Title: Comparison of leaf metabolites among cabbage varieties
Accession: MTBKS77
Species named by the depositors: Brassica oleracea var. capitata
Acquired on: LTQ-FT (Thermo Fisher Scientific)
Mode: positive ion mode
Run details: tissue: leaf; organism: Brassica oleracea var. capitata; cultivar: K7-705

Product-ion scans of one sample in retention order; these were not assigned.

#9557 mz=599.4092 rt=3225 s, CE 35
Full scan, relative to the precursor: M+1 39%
strong (>30%): 581.387 419.345 391.387 221.104 431.345 507.195
medium (5-30%): 543.491 525.442 541.338 319.194 265.112 251.168 365.079 209.169 285.064 371.172 523.285 311.239 275.002 247.086 259.303 413.065 233.146 343.081 235.137 389.229 223.242 291.211 261.321 203.184 349.316 197.234 379.356 373.310 359.386 289.356

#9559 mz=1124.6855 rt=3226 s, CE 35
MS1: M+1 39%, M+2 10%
strong (>30%): 1066.645 1065.650
medium (5-30%): 1106.678 1105.767 995.614 994.613

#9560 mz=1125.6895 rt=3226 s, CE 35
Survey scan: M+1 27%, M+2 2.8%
strong (>30%): 1066.608 1067.598
medium (5-30%): 1107.624 1106.598 995.501 996.581

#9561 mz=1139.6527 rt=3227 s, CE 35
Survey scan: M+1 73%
strong (>30%): 1081.582 1121.595
medium (5-30%): 1010.520

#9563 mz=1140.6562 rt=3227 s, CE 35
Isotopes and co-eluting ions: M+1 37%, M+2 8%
strong (>30%): 1082.619 1081.618 1122.566
medium (5-30%): 1121.668
weak (<5%): 1011.682

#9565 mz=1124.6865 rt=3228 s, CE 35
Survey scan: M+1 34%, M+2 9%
strong (>30%): 1066.638 1065.663
medium (5-30%): 1106.644 1105.756 995.622

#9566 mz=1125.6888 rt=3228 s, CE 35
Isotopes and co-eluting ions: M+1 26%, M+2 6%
strong (>30%): 1066.703 1067.616
medium (5-30%): 1106.638 1107.667 1065.992 995.610
weak (<5%): 996.741

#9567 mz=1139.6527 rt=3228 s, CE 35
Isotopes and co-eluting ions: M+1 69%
strong (>30%): 1081.591 1121.578
weak (<5%): 1010.638

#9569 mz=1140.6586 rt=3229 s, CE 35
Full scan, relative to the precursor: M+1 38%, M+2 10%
strong (>30%): 1082.596 1081.567 1122.619
medium (5-30%): 1121.628

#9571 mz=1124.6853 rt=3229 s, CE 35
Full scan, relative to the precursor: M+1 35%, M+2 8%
strong (>30%): 1066.665
medium (5-30%): 1106.671 1065.668 995.639 1105.837

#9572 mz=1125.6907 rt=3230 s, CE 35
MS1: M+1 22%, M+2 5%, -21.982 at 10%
strong (>30%): 1067.559 1066.576
medium (5-30%): 1107.702 1106.619 996.640
weak (<5%): 1039.595

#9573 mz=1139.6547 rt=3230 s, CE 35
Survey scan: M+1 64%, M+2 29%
strong (>30%): 1081.608 1121.560
weak (<5%): 1010.598

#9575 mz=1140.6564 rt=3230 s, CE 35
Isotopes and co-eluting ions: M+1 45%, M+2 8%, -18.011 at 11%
strong (>30%): 1082.617 1081.621 1122.604
medium (5-30%): 1121.594

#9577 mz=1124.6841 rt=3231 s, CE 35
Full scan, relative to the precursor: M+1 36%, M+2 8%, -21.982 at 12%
strong (>30%): 1066.612 1065.663
medium (5-30%): 1106.601 1105.658 995.627 994.572
weak (<5%): 1038.646

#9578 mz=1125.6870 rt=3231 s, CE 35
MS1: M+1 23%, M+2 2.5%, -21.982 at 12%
strong (>30%): 1066.627 1067.601
medium (5-30%): 1106.618 1107.634 995.625
weak (<5%): 996.718

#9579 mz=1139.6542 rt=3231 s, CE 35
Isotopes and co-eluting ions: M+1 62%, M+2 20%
strong (>30%): 1081.531 1121.647
weak (<5%): 1010.527

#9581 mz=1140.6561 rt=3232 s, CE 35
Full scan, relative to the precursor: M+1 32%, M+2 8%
strong (>30%): 1082.628 1081.569 1122.645 1121.652
weak (<5%): 1010.539

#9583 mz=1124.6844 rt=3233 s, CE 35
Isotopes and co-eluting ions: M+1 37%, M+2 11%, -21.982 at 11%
strong (>30%): 1066.638 1065.610
medium (5-30%): 1106.645 1105.721 995.621
weak (<5%): 994.566

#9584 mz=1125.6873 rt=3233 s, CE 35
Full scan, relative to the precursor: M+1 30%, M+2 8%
strong (>30%): 1067.634 1066.625 1107.611
medium (5-30%): 1106.581 996.579 995.635 1097.691

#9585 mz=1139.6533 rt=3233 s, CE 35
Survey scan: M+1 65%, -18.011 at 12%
strong (>30%): 1081.611 1121.581

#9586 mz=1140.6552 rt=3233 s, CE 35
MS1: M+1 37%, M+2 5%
strong (>30%): 1082.580 1081.598 1122.630 1121.606
weak (<5%): 1011.635

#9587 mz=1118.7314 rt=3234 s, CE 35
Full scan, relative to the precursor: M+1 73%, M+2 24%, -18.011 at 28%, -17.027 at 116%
strong (>30%): 1008.600 1091.619 962.620 1090.983 877.322 910.585 1075.986 990.397 602.572 1089.898 920.903 491.424 1101.728 810.545 1059.498 561.597 948.410
medium (5-30%): 723.617 906.652 625.392 614.294 859.417 833.794 896.598 1013.701 947.392 892.326 694.557 579.139 1100.351 846.515 651.711 595.045 876.338 782.417 1000.395

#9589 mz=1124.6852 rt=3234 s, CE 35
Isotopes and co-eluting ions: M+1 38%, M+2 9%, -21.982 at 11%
strong (>30%): 1065.668 1066.635
medium (5-30%): 1106.650 1105.675 994.559 995.609

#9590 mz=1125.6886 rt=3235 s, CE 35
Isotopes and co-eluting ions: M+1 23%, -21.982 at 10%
strong (>30%): 1067.601 1066.617
medium (5-30%): 1107.641 1106.576 995.632 996.594

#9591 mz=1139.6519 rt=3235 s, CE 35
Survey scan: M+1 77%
strong (>30%): 1081.567 1121.585

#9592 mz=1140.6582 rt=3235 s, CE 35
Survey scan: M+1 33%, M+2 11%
strong (>30%): 1082.603 1081.613 1122.636
medium (5-30%): 1121.656
weak (<5%): 1011.587

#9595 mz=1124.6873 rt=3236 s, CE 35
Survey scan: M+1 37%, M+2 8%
strong (>30%): 1066.625 1065.639
medium (5-30%): 1106.687 1105.851 995.564

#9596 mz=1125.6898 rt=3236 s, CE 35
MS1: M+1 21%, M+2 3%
strong (>30%): 1066.638 1067.634
medium (5-30%): 1106.648 1107.652 995.656

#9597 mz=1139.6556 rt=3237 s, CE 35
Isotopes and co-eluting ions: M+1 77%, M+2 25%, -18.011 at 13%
strong (>30%): 1081.601 1121.555
medium (5-30%): 1080.956

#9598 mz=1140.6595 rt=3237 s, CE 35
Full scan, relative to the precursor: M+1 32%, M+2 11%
strong (>30%): 1082.616 1081.585 1122.598
medium (5-30%): 1121.621

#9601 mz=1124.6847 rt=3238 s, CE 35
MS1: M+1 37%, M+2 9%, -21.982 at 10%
strong (>30%): 1066.644 1065.665
medium (5-30%): 1106.598 1105.662 995.610
weak (<5%): 1038.602 994.611

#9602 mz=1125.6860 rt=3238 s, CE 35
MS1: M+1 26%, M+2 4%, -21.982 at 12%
strong (>30%): 1067.600 1066.586
medium (5-30%): 1107.661 1106.633 1065.863 996.562
weak (<5%): 995.744

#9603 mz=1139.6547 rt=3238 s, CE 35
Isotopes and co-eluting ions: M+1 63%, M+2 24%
strong (>30%): 1081.575 1121.625

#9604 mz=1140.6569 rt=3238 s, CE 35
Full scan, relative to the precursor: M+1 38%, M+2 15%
strong (>30%): 1082.616 1081.626 1122.606 1121.592
weak (<5%): 1011.697

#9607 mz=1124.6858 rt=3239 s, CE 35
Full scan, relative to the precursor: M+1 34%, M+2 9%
strong (>30%): 1066.599 1065.640
medium (5-30%): 1106.600 1105.646 995.599 994.597
weak (<5%): 1038.731

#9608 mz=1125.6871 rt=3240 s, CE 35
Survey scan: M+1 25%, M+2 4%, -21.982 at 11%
strong (>30%): 1066.701 1067.625
medium (5-30%): 1106.611 1066.052 1107.673 995.652
weak (<5%): 1096.603 996.621

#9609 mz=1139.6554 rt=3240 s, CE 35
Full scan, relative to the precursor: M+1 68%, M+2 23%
strong (>30%): 1081.605 1121.602

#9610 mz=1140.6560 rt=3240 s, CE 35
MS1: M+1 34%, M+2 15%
strong (>30%): 1082.601 1081.620 1122.619
medium (5-30%): 1121.588

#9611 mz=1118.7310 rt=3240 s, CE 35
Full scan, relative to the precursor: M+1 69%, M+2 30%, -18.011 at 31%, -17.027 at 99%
strong (>30%): 1091.598 962.690 588.213 763.538 877.439
medium (5-30%): 1090.441 872.863 654.705 895.774 722.407 1101.615 882.929 1021.722 1089.632 924.225 930.237 739.417 970.821 941.704 946.834 615.003 960.668 687.718 729.344 920.412 859.736 1005.674 948.637 966.789 609.277 736.605 986.506 1076.078 1006.904 916.412 957.524

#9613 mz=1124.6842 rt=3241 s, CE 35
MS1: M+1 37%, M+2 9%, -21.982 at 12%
strong (>30%): 1066.638 1065.732
medium (5-30%): 1106.633 1105.666 995.657 1096.681
weak (<5%): 1038.546
